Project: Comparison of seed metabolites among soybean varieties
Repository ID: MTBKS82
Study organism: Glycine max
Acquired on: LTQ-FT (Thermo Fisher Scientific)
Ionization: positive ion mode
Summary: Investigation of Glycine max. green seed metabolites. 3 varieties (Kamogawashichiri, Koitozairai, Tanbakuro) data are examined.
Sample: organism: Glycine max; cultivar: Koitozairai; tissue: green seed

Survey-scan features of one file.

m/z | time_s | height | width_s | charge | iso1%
736.478 | 2623 | 4.6e3 | 28 | - | -
614.473 | 2623 | 2.1e3 | 45 | - | -
954.580 | 2623 | 1.9e3 | 67 | 1 | 56
775.455 | 2623 | 1.7e3 | 57 | - | -
776.500 | 2623 | 1.7e3 | 67 | - | -
559.353 | 2623 | 1.7e3 | 62 | - | -
955.530 | 2623 | 1.7e3 | 59 | - | -
1102.621 | 2623 | 1.6e3 | 219 | 1 | 61
775.599 | 2623 | 1.3e3 | 40 | - | -
1120.788 | 2623 | 1.2e3 | 37 | - | -
379.031 | 2623 | 1.0e3 | 41 | - | -
1101.578 | 2625 | 2.4e3 | 43 | - | -
954.494 | 2625 | 2.4e3 | 69 | 1 | 66
1118.856 | 2625 | 1.8e3 | 60 | 1 | 56
1119.648 | 2625 | 1.8e3 | 85 | - | -
1132.659 | 2625 | 1.3e3 | 93 | - | -
1132.568 | 2625 | 9.8e2 | 40 | - | -
307.243 | 2625 | 8.9e2 | 28 | - | -
777.543 | 2627 | 4.6e3 | 62 | - | -
954.637 | 2627 | 4.0e3 | 52 | - | -
614.436 | 2627 | 1.7e3 | 33 | - | -
781.571 | 2627 | 1.6e3 | 30 | - | -
957.625 | 2627 | 1.5e3 | 26 | - | -
1133.708 | 2627 | 1.5e3 | 85 | - | -
711.517 | 2627 | 1.4e3 | 35 | - | -
713.513 | 2627 | 1.1e3 | 21 | - | -
1124.740 | 2627 | 1.1e3 | 26 | - | -
613.409 | 2627 | 8.2e2 | 21 | - | -
775.518 | 2630 | 2.1e3 | 24 | - | -
937.531 | 2630 | 1.8e3 | 59 | - | -
775.476 | 2630 | 1.6e3 | 54 | - | -
188.017 | 2630 | 1.5e3 | 104 | - | -
810.942 | 2630 | 1.4e3 | 50 | - | -
1103.759 | 2630 | 1.2e3 | 21 | - | -
378.050 | 2630 | 1.0e3 | 30 | - | -
786.564 | 2630 | 7.8e2 | 24 | - | -
683.464 | 2632 | 2.2e3 | 200 | - | -
306.749 | 2632 | 1.3e3 | 55 | - | -
377.033 | 2632 | 1.0e3 | 131 | - | -
306.735 | 2634 | 2.4e3 | 62 | - | -
